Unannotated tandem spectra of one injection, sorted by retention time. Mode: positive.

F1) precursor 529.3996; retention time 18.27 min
184.0440 / 1000
104.0571 / 817
185.0331 / 276
512.4780 / 208
105.0630 / 197
86.0440 / 67
474.2550 / 39
401.3600 / 35
369.2260 / 30
457.2981 / 22

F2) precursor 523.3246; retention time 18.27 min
184.0591 / 1000
463.3160 / 788
104.1280 / 689
185.0240 / 336
505.3810 / 239
105.1050 / 232
365.2990 / 195
403.2440 / 112
381.2930 / 83
86.1171 / 56

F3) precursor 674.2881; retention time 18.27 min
310.3330 / 1000
184.0070 / 188
95.1040 / 164
83.0391 / 156
109.0641 / 151
97.1131 / 117
81.0020 / 101
249.2070 / 64
196.0840 / 57
292.3010 / 57

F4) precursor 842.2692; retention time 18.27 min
292.2161 / 1000
825.2170 / 930
741.0861 / 840
713.3030 / 823
699.2191 / 613
729.0460 / 576
783.3080 / 521
712.1810 / 517
715.1580 / 477
741.4570 / 477

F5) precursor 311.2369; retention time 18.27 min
239.1020 / 1000
221.1190 / 713
225.0800 / 375
73.0520 / 200
90.9970 / 173
56.9500 / 152
69.0281 / 118
293.1630 / 117
71.0350 / 84
95.0640 / 82

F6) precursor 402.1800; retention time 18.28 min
99.0281 / 1000
226.0350 / 927
296.0880 / 759
225.0401 / 717
239.9890 / 621
222.1770 / 463
239.0621 / 396
100.0571 / 389
221.2020 / 329
149.0630 / 304

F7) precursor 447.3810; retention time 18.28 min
148.9560 / 1000
361.0421 / 408
71.0991 / 275
167.0160 / 230
98.9731 / 228
391.2820 / 202
56.9790 / 188
72.9390 / 162
429.3181 / 142
358.9011 / 114

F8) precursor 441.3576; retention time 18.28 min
181.1310 / 1000
153.0560 / 907
159.0280 / 643
99.0200 / 610
182.0181 / 576
382.3590 / 557
153.9720 / 551
66.9990 / 544
95.1190 / 543
369.3170 / 528

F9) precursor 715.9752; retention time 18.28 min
510.9020 / 1000
426.7730 / 894
384.8150 / 717
578.9310 / 662
468.8620 / 565
606.0040 / 512
542.8410 / 468
514.8350 / 355
356.8760 / 328
238.1450 / 325

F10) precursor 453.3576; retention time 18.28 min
95.0900 / 1000
313.2090 / 574
419.2960 / 455
96.0770 / 321
81.1110 / 316
436.4260 / 293
140.9000 / 279
57.0060 / 267
68.9920 / 265
71.0841 / 239

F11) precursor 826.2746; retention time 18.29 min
306.2100 / 1000
305.2010 / 810
652.0231 / 225
809.3080 / 222
662.7320 / 207
567.4640 / 201
184.1571 / 194
320.2010 / 169
185.9461 / 151
630.2510 / 145

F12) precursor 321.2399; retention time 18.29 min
98.9751 / 1000
94.9780 / 830
303.1340 / 545
81.0560 / 496
68.9780 / 487
82.9970 / 450
149.0930 / 438
265.1610 / 397
121.0811 / 391
123.0230 / 390

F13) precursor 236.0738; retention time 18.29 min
219.0591 / 1000
95.0520 / 562
141.0110 / 543
56.9640 / 412
180.0500 / 305
104.1270 / 151
56.0040 / 119
76.9910 / 115
105.1030 / 106
179.0551 / 90

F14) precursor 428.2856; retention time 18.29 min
203.1391 / 1000
204.1230 / 668
139.1780 / 292
185.0611 / 289
71.0871 / 205
186.0831 / 201
57.0010 / 140
140.1371 / 129
121.1190 / 107
428.2801 / 77

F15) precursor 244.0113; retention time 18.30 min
83.0651 / 1000
54.9481 / 829
72.9930 / 250
159.9510 / 230
215.9160 / 135
111.9930 / 76
226.0880 / 67
84.9950 / 66
97.0160 / 54
188.0350 / 53

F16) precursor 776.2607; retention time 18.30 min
510.9200 / 1000
715.9940 / 562
542.9050 / 539
514.9070 / 535
605.9880 / 505
384.7790 / 440
252.3161 / 437
578.9530 / 412
468.8930 / 363
426.9700 / 333

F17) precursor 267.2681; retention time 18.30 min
56.9551 / 1000
95.0861 / 426
69.0090 / 412
99.0360 / 409
109.0910 / 382
81.1030 / 307
123.0660 / 296
249.1580 / 255
193.1330 / 235
70.9560 / 208

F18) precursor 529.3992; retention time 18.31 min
184.0650 / 1000
102.0660 / 355
510.4300 / 214
86.0660 / 63
89.1021 / 56
95.0880 / 50
100.0890 / 47
422.6940 / 45
425.1660 / 43
475.5600 / 38

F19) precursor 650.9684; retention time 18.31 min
550.9750 / 1000
466.8960 / 529
424.8200 / 331
508.9430 / 302
523.9161 / 216
582.9980 / 159
382.9540 / 136
558.4161 / 120
315.2841 / 110
355.0750 / 96

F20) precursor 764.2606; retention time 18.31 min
476.0070 / 1000
184.0190 / 379
94.9680 / 169
82.9900 / 156
68.9260 / 134
520.0031 / 132
97.0601 / 129
140.0751 / 105
81.0500 / 83
394.2771 / 83

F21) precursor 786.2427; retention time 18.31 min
308.2050 / 1000
184.1270 / 467
290.2591 / 325
95.0240 / 161
81.0281 / 144
168.0850 / 127
154.0780 / 111
282.2550 / 103
280.2731 / 97
123.0920 / 75

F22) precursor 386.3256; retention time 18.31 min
226.0190 / 1000
225.0361 / 863
240.0860 / 557
221.9780 / 425
239.0161 / 325
299.9351 / 306
149.0350 / 273
73.0210 / 258
91.1050 / 257
368.3921 / 253

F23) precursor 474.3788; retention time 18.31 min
474.3800 / 1000
401.2310 / 533
457.2711 / 216
101.0370 / 197
418.2740 / 194
327.2770 / 157
80.9840 / 144
362.1590 / 133
67.0440 / 124
245.1220 / 117

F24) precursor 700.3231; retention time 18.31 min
314.3130 / 1000
119.0620 / 256
238.9951 / 61
120.0870 / 51
183.9960 / 50
221.1651 / 40
299.0890 / 38
226.9190 / 37
224.9020 / 31
300.0130 / 26

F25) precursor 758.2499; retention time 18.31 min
184.0430 / 1000
299.0211 / 497
359.0230 / 209
355.0361 / 182
280.2680 / 169
415.0750 / 140
429.0981 / 121
225.0371 / 95
149.0560 / 89
281.0150 / 88

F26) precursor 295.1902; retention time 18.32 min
225.0211 / 1000
73.0770 / 231
91.0041 / 206
227.0390 / 142
56.9730 / 94
81.0720 / 45
95.1291 / 44
221.1390 / 39
123.1240 / 39
68.9761 / 30

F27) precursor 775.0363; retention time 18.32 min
509.8441 / 1000
425.7760 / 960
482.9000 / 780
715.0110 / 751
467.8250 / 712
541.8820 / 655
577.8690 / 654
513.6520 / 630
383.7600 / 595
513.9830 / 570

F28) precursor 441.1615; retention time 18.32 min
99.0751 / 1000
181.0611 / 999
153.0181 / 804
159.0410 / 583
385.1740 / 564
381.2940 / 475
199.0820 / 393
341.3850 / 315
352.0950 / 314
167.1230 / 229

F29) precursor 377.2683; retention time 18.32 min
149.0141 / 1000
335.1660 / 514
166.9841 / 138
56.9420 / 115
71.1000 / 112
123.1250 / 85
102.1010 / 78
359.2370 / 70
321.2150 / 58
109.1041 / 58

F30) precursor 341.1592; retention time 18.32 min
99.0151 / 1000
285.1771 / 979
73.0230 / 954
91.0851 / 879
56.9280 / 298
324.9900 / 272
284.3450 / 239
323.1810 / 206
82.9810 / 179
54.9210 / 172

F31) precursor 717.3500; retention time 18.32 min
119.0930 / 1000
314.3800 / 423
700.3890 / 260
120.0620 / 239
133.0750 / 79
95.0700 / 64
304.1591 / 53
303.0320 / 49
184.0390 / 44
238.0600 / 38

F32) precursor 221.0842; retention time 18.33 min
149.0211 / 1000
72.9830 / 245
91.0721 / 173
93.0650 / 116
209.0060 / 110
74.9680 / 89
56.9961 / 81
109.1151 / 79
95.0630 / 77
176.9600 / 69

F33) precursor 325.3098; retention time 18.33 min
269.1990 / 1000
56.9500 / 929
70.9950 / 632
111.0120 / 572
84.9751 / 529
307.1960 / 528
69.0751 / 496
80.9820 / 450
97.0910 / 435
95.0181 / 376

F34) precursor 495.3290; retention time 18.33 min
184.0661 / 1000
104.0980 / 825
477.3391 / 738
123.1300 / 540
323.2170 / 540
439.2340 / 492
459.3560 / 455
383.2521 / 423
97.0230 / 407
124.1570 / 342

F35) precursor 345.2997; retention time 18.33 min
289.1841 / 1000
56.9751 / 526
327.3000 / 362
95.0570 / 282
70.9711 / 223
81.0480 / 178
85.0841 / 169
123.0561 / 123
83.0660 / 119
109.0760 / 113

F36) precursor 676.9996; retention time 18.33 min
553.9580 / 1000
511.8410 / 653
385.8640 / 526
469.9020 / 518
427.7201 / 436
484.8491 / 296
184.0130 / 248
526.7100 / 209
585.9690 / 192
357.8321 / 185

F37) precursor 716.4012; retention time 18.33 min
119.0701 / 1000
120.1080 / 224
314.3231 / 191
700.4450 / 87
132.9931 / 64
304.1331 / 63
184.0401 / 51
303.0930 / 51
111.0591 / 48
564.3751 / 44

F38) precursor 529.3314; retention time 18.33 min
184.0930 / 1000
104.0780 / 762
473.3380 / 259
511.4240 / 191
417.2231 / 122
346.3180 / 31
452.3790 / 16
59.9960 / 15
361.1460 / 13
258.2750 / 13

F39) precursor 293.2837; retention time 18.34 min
123.0210 / 1000
100.9711 / 608
56.9980 / 335
95.1050 / 260
149.0720 / 219
80.9870 / 191
153.0910 / 185
197.1220 / 182
71.0730 / 152
68.9901 / 150

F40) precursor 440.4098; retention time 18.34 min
340.3441 / 1000
283.2130 / 315
300.3220 / 205
380.2510 / 179
126.1690 / 139
202.1490 / 111
405.3450 / 105
384.2860 / 90
95.0030 / 88
183.9090 / 75

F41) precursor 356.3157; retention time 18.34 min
100.0841 / 1000
285.9580 / 451
249.1620 / 436
118.0620 / 323
161.0820 / 256
74.0150 / 250
90.0650 / 228
57.0160 / 227
91.0680 / 220
177.0661 / 214

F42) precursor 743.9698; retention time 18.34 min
620.8920 / 1000
538.8850 / 928
511.9091 / 752
496.8481 / 596
490.0131 / 413
412.7341 / 315
469.7730 / 305
533.7300 / 277
266.1360 / 216
240.2200 / 213

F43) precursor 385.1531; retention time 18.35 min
227.0450 / 1000
225.0540 / 693
241.1501 / 470
301.0950 / 355
167.0640 / 269
369.1920 / 261
225.8820 / 255
149.0211 / 232
150.9680 / 226
331.2380 / 225

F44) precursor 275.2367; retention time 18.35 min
258.1470 / 1000
99.1320 / 628
123.0690 / 425
109.0260 / 274
124.1480 / 254
198.0160 / 239
112.0260 / 237
94.9970 / 218
166.1410 / 194
83.1110 / 189

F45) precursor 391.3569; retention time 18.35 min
148.9980 / 1000
71.0380 / 150
57.0210 / 136
167.0231 / 104
95.0800 / 41
81.0721 / 40
123.0080 / 31
109.1011 / 30
335.2040 / 25
373.1830 / 23

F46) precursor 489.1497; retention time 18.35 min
377.2010 / 1000
433.2480 / 375
321.1860 / 158
105.0321 / 70
123.0150 / 55
411.0930 / 41
418.9270 / 30
377.9130 / 25
454.2570 / 24
471.2880 / 22

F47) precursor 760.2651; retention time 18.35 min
283.2640 / 1000
282.2390 / 623
95.0910 / 246
83.0340 / 180
109.1021 / 168
81.0031 / 115
222.2711 / 90
110.0701 / 85
97.1180 / 81
96.0971 / 78

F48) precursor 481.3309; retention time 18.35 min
421.3370 / 1000
425.3420 / 295
351.2231 / 268
407.3070 / 205
309.1761 / 170
365.2950 / 165
294.9770 / 149
453.2570 / 134
295.3070 / 116
253.0611 / 101

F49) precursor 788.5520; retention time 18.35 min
313.2740 / 1000
401.2830 / 533
184.0660 / 399
201.0790 / 253
513.2971 / 188
310.1371 / 81
111.0001 / 60
97.0881 / 58
129.0021 / 57
292.2510 / 50

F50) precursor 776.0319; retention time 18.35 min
510.9620 / 1000
542.8870 / 787
715.9400 / 767
384.7780 / 653
579.0320 / 585
605.9691 / 532
514.8600 / 509
483.8600 / 467
468.8660 / 393
252.2910 / 371

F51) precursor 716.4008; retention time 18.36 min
184.0430 / 1000
119.1320 / 904
120.0930 / 203
305.2530 / 50
133.0260 / 46
81.0500 / 40
111.0751 / 38
701.3331 / 36
120.9741 / 35
565.1801 / 35

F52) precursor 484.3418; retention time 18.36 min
271.1000 / 1000
102.1330 / 652
215.0190 / 564
187.0450 / 449
411.1230 / 216
431.3841 / 174
355.1800 / 169
335.1950 / 164
285.2310 / 149
343.2391 / 128

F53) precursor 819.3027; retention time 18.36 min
281.2720 / 1000
280.2840 / 771
184.0730 / 587
81.0180 / 419
95.1230 / 340
264.1760 / 330
123.0330 / 311
97.0960 / 311
109.0580 / 307
282.1301 / 293

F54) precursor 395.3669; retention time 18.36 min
339.2881 / 1000
283.1750 / 105
109.0600 / 98
97.1080 / 72
68.9950 / 70
95.0421 / 67
377.3011 / 59
80.9830 / 57
123.0810 / 53
56.9810 / 53

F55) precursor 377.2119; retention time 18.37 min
321.1510 / 1000
265.0020 / 890
335.2411 / 154
56.9721 / 143
148.9790 / 94
95.1230 / 42
116.9800 / 41
123.1130 / 25
359.3391 / 20
234.9650 / 19

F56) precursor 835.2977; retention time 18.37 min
340.3520 / 1000
184.0371 / 526
498.2410 / 306
80.9750 / 225
308.0270 / 224
498.5730 / 213
497.4700 / 152
654.7110 / 146
202.2010 / 135
283.3050 / 131

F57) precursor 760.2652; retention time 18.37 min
490.0650 / 1000
533.9670 / 585
744.3590 / 550
266.2320 / 486
284.2851 / 352
283.2030 / 348
83.0721 / 226
68.9980 / 188
282.2640 / 123
95.0900 / 107

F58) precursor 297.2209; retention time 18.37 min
227.0940 / 1000
57.0010 / 398
81.0960 / 341
225.0660 / 306
55.0031 / 287
83.0031 / 274
279.2770 / 244
68.9841 / 238
283.0010 / 227
73.0670 / 225

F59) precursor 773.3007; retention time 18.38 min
300.2210 / 1000
184.0600 / 590
239.0540 / 566
756.1470 / 464
83.0330 / 312
95.0301 / 297
756.5021 / 296
221.1530 / 271
109.0910 / 235
518.1221 / 216

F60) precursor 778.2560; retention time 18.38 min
283.2770 / 1000
718.2451 / 917
513.0110 / 736
142.0970 / 595
282.2101 / 529
184.0390 / 475
470.8310 / 444
544.7310 / 377
88.0900 / 329
581.2330 / 285

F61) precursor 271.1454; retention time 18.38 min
159.0110 / 1000
57.0010 / 479
215.1391 / 259
147.0611 / 153
95.0950 / 129
187.1670 / 124
201.1920 / 117
109.1230 / 78
229.1131 / 77
145.1071 / 73

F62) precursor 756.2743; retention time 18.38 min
300.2981 / 1000
239.1880 / 633
95.0940 / 593
81.0180 / 519
235.2511 / 471
109.1180 / 364
183.9910 / 356
71.0170 / 336
518.0681 / 328
83.0631 / 303

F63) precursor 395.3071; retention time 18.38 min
339.2310 / 1000
283.1840 / 111
109.0750 / 86
95.0940 / 67
68.9850 / 59
377.2980 / 53
123.1060 / 50
81.0670 / 42
111.0510 / 37
362.2080 / 36

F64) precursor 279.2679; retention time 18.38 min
149.0031 / 1000
57.0071 / 117
81.0841 / 48
95.0591 / 37
109.1211 / 28
97.1001 / 27
67.0561 / 26
83.0831 / 25
86.9950 / 23
68.9760 / 22

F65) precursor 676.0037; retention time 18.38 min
198.1290 / 1000
81.0460 / 633
509.9810 / 544
383.7690 / 517
95.1101 / 515
467.8390 / 484
551.9041 / 374
180.0960 / 353
425.8110 / 296
552.2600 / 295

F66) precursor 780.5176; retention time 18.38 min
183.9931 / 1000
302.2061 / 128
597.4031 / 63
86.0880 / 50
721.4250 / 34
145.1470 / 20
147.0160 / 19
142.0680 / 14
125.0501 / 12
720.8090 / 12

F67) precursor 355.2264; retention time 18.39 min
285.9750 / 1000
100.0320 / 821
91.0281 / 763
72.9941 / 753
249.0260 / 425
56.9950 / 396
118.0090 / 333
73.9650 / 302
284.9290 / 275
202.1570 / 254

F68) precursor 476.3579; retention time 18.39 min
239.0470 / 1000
299.0500 / 835
225.0780 / 795
369.1511 / 777
221.1761 / 703
295.1190 / 688
149.0370 / 481
381.3401 / 455
166.9561 / 416
313.1230 / 145

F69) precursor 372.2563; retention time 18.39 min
286.9270 / 1000
72.9780 / 745
90.9341 / 516
357.0910 / 510
355.1170 / 341
284.9720 / 302
111.0730 / 251
95.1250 / 198
75.0340 / 196
129.0261 / 183

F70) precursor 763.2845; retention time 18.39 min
267.1731 / 1000
490.0620 / 772
266.2640 / 547
745.3090 / 538
491.0930 / 495
534.9880 / 382
97.0820 / 249
534.1180 / 192
83.0911 / 190
68.9720 / 175

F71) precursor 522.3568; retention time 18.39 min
184.0341 / 1000
463.2271 / 750
185.0630 / 283
505.3810 / 254
365.2000 / 156
105.0210 / 147
403.3550 / 94
381.3310 / 83
487.4660 / 47
467.2831 / 36

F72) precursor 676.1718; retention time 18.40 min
509.9480 / 1000
551.9561 / 897
198.1700 / 772
95.0780 / 693
425.8800 / 617
81.0720 / 575
524.7860 / 536
184.1301 / 451
468.1360 / 432
467.6920 / 414

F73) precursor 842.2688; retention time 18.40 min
700.1561 / 1000
572.0950 / 399
642.1700 / 341
323.2681 / 269
184.0190 / 191
308.3380 / 138
237.2820 / 134
826.1431 / 120
261.9390 / 100
612.1970 / 99

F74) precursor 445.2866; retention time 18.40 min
358.9300 / 1000
203.1230 / 884
204.1060 / 616
73.0290 / 292
389.2940 / 253
185.0880 / 247
91.0100 / 209
149.0080 / 200
167.0710 / 189
341.0370 / 182

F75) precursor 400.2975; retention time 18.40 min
215.1050 / 1000
158.9290 / 356
57.0110 / 241
267.2310 / 202
277.1550 / 199
249.2060 / 152
83.0260 / 147
71.0361 / 144
382.2361 / 143
88.0970 / 137

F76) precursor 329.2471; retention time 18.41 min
91.0601 / 1000
149.0440 / 549
159.9980 / 476
158.9890 / 382
174.0430 / 304
98.9570 / 276
173.0720 / 261
302.1700 / 242
223.1060 / 215
57.0240 / 186

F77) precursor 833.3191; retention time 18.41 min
355.0320 / 1000
95.0981 / 628
356.0800 / 586
184.0340 / 576
254.1591 / 559
298.8770 / 526
282.2230 / 397
81.0471 / 375
220.8860 / 293
285.0070 / 257

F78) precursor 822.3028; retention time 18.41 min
184.0380 / 1000
80.9761 / 370
182.0941 / 281
512.1660 / 190
94.9870 / 187
153.9981 / 184
79.0421 / 173
97.0900 / 158
282.2580 / 130
490.1340 / 118

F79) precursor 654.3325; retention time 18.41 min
581.2211 / 1000
637.3140 / 733
525.2020 / 160
583.4681 / 94
383.2260 / 56
470.0070 / 55
581.8251 / 53
340.2381 / 51
444.3990 / 51
512.5480 / 45

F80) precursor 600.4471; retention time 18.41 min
453.4270 / 1000
327.2581 / 907
425.4131 / 610
95.0650 / 238
600.4450 / 193
314.2860 / 92
67.0710 / 92
85.0981 / 73
113.0751 / 62
141.0350 / 57

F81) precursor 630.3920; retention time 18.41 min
433.2440 / 1000
377.2101 / 901
142.0880 / 468
489.3520 / 387
467.3931 / 176
455.3670 / 153
343.1440 / 117
357.2350 / 114
185.1490 / 88
321.2650 / 82

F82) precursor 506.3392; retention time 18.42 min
123.0150 / 1000
434.3160 / 851
378.2210 / 723
195.0960 / 340
490.4961 / 237
411.1270 / 217
377.1660 / 213
251.1260 / 190
489.4660 / 186
490.1550 / 179

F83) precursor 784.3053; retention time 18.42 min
267.3061 / 1000
292.2810 / 940
310.2730 / 746
184.0560 / 527
95.0911 / 183
486.0890 / 177
80.9640 / 160
266.2401 / 134
306.2440 / 131
109.0681 / 130

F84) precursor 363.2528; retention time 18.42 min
148.9310 / 1000
363.2560 / 554
56.9440 / 336
251.0661 / 152
307.0440 / 107
123.0910 / 103
202.1001 / 92
345.1570 / 67
81.1071 / 65
142.9470 / 60

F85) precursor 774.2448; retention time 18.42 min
252.1810 / 1000
184.0650 / 504
235.1570 / 483
278.1901 / 328
508.8201 / 246
756.0891 / 201
296.2400 / 187
239.1110 / 166
604.0420 / 145
756.4600 / 139

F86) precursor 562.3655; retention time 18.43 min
104.0581 / 1000
377.1770 / 519
489.3470 / 408
433.4571 / 245
433.1530 / 222
74.0130 / 189
502.4830 / 172
184.0271 / 86
133.0920 / 60
544.3441 / 50

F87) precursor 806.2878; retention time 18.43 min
788.3010 / 1000
184.0490 / 819
95.0111 / 137
490.0280 / 129
292.1520 / 120
310.2700 / 111
97.0770 / 91
81.0880 / 85
83.1180 / 77
122.9361 / 61

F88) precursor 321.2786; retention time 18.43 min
265.0230 / 1000
56.9720 / 208
95.0810 / 171
303.2320 / 64
109.0950 / 61
69.0291 / 53
235.0910 / 52
247.0800 / 43
98.9741 / 42
121.0861 / 41

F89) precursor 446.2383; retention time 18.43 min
359.9250 / 1000
99.0400 / 531
203.1440 / 284
90.9890 / 264
72.9631 / 242
204.1130 / 237
358.9870 / 236
149.0120 / 183
205.1010 / 160
342.0130 / 155

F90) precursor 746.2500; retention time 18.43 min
269.1310 / 1000
268.2410 / 938
225.1850 / 781
183.9590 / 696
224.2521 / 528
251.2640 / 517
95.0840 / 485
81.0180 / 460
97.1150 / 435
110.0810 / 379

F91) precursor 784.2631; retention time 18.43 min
184.0571 / 1000
308.2560 / 802
486.0490 / 171
290.1060 / 141
282.2730 / 128
81.0380 / 125
768.3820 / 121
83.0400 / 115
94.9881 / 104
154.1910 / 92

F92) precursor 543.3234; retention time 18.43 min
431.2120 / 1000
487.2950 / 629
389.2390 / 262
413.2250 / 150
484.2320 / 114
341.4211 / 110
427.1910 / 98
375.2910 / 95
332.9570 / 87
342.3900 / 82

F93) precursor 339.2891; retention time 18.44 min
283.2961 / 1000
56.9771 / 305
83.0780 / 265
97.0890 / 194
95.0571 / 190
81.0840 / 180
109.0480 / 146
135.1250 / 136
121.1301 / 125
85.0481 / 119

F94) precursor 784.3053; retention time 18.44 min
184.0430 / 1000
311.3401 / 522
267.2030 / 515
293.2690 / 461
268.2010 / 451
310.1320 / 278
95.0750 / 180
485.9620 / 156
185.0851 / 134
83.0471 / 127

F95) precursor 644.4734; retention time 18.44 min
371.2921 / 1000
213.1530 / 620
609.4451 / 473
453.4240 / 435
241.1231 / 429
227.1180 / 386
353.3610 / 314
469.4020 / 306
157.0020 / 246
175.2190 / 242

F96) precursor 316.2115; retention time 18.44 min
216.1521 / 1000
176.0740 / 278
158.9091 / 269
56.8921 / 205
203.1910 / 186
204.0890 / 179
123.0900 / 170
139.0160 / 149
70.9990 / 147
96.9700 / 132

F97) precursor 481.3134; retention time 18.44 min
104.1151 / 1000
422.3360 / 845
341.3750 / 612
184.0290 / 557
89.0650 / 306
133.1170 / 301
465.4000 / 183
283.0850 / 158
464.2970 / 149
177.1381 / 126

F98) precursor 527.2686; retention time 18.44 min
132.9380 / 1000
88.9800 / 985
184.0020 / 868
104.1200 / 612
467.2410 / 489
185.0650 / 474
202.1180 / 462
400.9380 / 439
177.1610 / 434
509.0461 / 396

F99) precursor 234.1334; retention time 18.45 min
172.9830 / 1000
217.1500 / 811
155.0140 / 591
129.0400 / 365
111.0441 / 230
57.0320 / 121
206.0290 / 97
100.9510 / 90
88.9601 / 89
83.0030 / 81

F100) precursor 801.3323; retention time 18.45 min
310.2451 / 1000
184.1731 / 590
641.2910 / 559
740.2960 / 471
599.0200 / 456
626.2250 / 436
613.1270 / 419
683.1840 / 413
626.9950 / 400
655.2451 / 361

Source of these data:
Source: Homo sapiens
MS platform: Orbitrap Eclipse
Material: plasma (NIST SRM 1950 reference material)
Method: MS/MS in quadrupole linear ion trap
Study: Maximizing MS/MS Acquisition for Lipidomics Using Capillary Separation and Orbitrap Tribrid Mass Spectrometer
